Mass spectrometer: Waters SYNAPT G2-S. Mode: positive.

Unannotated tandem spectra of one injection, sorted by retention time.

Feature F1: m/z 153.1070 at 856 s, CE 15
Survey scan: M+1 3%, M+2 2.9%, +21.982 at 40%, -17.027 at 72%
85.0690 404
96.0860 234
111.0657 624
111.0726 999
112.0765 890
113.0972 437
114.0941 749
124.0446 375
126.0934 437
136.0782 468
153.1093 874

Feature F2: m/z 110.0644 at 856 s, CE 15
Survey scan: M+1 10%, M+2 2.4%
72.0957 999

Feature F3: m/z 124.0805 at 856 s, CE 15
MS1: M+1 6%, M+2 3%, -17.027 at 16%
79.0489 547
85.0416 415
108.0718 264
124.0806 999

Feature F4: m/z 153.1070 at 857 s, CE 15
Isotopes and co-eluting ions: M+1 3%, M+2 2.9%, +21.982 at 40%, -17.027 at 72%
85.0682 469
94.0580 500
110.0634 999
137.0122 545
153.1085 242

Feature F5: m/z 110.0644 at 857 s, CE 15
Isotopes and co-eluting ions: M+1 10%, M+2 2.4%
110.0651 999

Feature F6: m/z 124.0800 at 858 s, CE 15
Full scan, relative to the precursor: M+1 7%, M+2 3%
95.0516 186
97.9599 395
107.0551 453
121.8466 465
124.0797 999

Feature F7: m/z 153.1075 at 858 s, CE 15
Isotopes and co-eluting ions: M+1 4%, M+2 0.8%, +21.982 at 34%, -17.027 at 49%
60.8980 666
84.0727 354
111.0609 999
113.9705 350
153.1051 687
153.1107 441

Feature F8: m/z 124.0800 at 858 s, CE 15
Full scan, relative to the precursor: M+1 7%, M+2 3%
70.0602 999
86.7357 454
110.0654 704
120.3448 386

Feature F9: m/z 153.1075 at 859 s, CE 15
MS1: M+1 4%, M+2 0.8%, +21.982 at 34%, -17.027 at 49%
55.0247 500
110.0755 870
111.0655 407
112.0790 851
123.0382 999
136.1026 555
137.0839 296
153.1078 629

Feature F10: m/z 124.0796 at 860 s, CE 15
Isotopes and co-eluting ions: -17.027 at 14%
83.0538 999
90.0694 471
121.0541 473
124.0794 526

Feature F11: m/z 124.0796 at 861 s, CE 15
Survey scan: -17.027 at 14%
70.4367 368
72.8963 605
75.3623 421
124.0788 999

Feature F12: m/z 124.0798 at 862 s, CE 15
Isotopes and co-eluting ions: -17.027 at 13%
69.0830 999
81.0383 556
82.0562 889
94.0628 741
98.1136 926
107.0517 593

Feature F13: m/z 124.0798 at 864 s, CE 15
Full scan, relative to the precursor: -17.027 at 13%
90.5887 999
124.0813 749

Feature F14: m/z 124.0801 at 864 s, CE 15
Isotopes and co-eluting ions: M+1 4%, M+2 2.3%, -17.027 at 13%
94.9397 999
105.9080 577
121.8813 692
124.0807 768

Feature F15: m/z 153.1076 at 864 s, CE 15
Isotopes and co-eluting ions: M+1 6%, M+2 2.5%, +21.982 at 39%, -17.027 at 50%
84.0709 203
86.0616 420
95.0505 217
96.0753 246
98.0649 203
110.0634 319
112.0789 304
114.0941 285
126.0947 217
136.0772 999
138.1025 565
153.1060 246

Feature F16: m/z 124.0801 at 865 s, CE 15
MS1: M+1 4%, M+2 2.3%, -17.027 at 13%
81.0492 365
91.3195 999
124.0785 615

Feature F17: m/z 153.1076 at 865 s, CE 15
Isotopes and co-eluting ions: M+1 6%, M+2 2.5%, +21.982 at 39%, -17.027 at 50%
98.0659 882
111.0834 999
112.0832 960

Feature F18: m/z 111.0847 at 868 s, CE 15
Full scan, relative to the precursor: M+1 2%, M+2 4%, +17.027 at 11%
50.8943 395
54.9200 372
58.0840 465
59.9799 395
61.9661 581
62.0803 488
65.0348 554
66.0387 581
67.9900 743
69.9219 349
72.0705 906
72.8960 697
73.0828 604
73.9529 627
75.9740 762
83.0932 627
85.1133 558
88.1239 743
90.1163 627
90.9226 349
91.1175 581
93.0369 441
94.9823 488
97.0039 999
97.0554 488
100.9516 325
102.1251 534
106.0835 395
111.0839 530

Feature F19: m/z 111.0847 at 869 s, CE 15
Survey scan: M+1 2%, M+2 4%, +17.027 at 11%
70.0566 352
81.8684 220
83.9323 235
84.0389 206
111.0836 999

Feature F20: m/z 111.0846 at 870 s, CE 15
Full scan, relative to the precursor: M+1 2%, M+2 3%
55.0866 548
55.9882 999
60.0761 467
60.9301 319
65.9706 574
70.0586 829
71.0738 614
77.9141 404
77.9921 319
78.8935 487
83.1168 659
87.0388 383
89.0465 298
90.0611 422
92.9695 404
93.0180 425
96.0483 595
98.9435 298
99.9472 638
100.9679 765
101.0652 531
103.1149 553
104.0341 489
107.1324 404
107.8878 298
111.0867 723

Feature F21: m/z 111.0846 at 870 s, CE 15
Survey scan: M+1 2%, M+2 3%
70.0581 999
111.0825 714

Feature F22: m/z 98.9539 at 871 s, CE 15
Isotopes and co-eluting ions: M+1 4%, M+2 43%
64.0679 999

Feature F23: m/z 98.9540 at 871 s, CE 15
51.9277 999
56.0817 350
60.0710 770
63.0843 932
65.0629 536
67.9748 373
71.0019 327
73.9604 373
77.0689 559
79.0353 417
85.9897 606
97.0900 420

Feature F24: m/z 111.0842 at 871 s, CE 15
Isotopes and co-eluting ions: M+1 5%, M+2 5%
70.0573 567
71.8856 351
73.0939 257
74.9294 203
93.0369 243
98.9532 283
111.0833 999

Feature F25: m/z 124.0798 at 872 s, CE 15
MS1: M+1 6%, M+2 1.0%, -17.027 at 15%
78.0946 999
84.0743 482
100.0876 379
108.0601 258
108.0741 276
110.0634 517
111.0847 258

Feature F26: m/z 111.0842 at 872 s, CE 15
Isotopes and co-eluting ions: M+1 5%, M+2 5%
70.0584 999
89.1796 200
99.9423 617
105.6149 261

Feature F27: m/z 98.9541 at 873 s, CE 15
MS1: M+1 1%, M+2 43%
50.0363 438
50.9321 301
51.0072 714
55.9269 407
55.9961 238
56.8906 380
60.0303 587
62.8937 682
65.9032 267
68.0208 375
70.0553 650
71.9499 299
73.0294 301
74.0451 349
75.0646 254
76.1101 666
76.9401 729
77.0619 999
78.8722 711
79.9238 571
82.0887 222
84.0040 301
84.8867 634
85.0938 285
86.0517 396
86.9511 317
88.9870 365
89.0878 222
89.8629 555
94.1269 222

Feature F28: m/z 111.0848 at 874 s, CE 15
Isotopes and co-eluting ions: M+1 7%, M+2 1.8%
85.9259 479
95.9472 457
97.9469 386
98.9554 999
100.9505 413
102.9477 362
111.0843 326

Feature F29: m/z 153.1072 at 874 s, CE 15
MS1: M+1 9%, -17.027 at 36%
68.0053 215
71.9331 247
98.0641 999
111.9635 291
113.9579 392
122.0663 190
125.0729 202
126.0976 341

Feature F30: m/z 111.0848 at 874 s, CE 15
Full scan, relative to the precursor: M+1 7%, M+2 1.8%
72.9312 290
81.9276 210
81.9313 513
98.9537 999
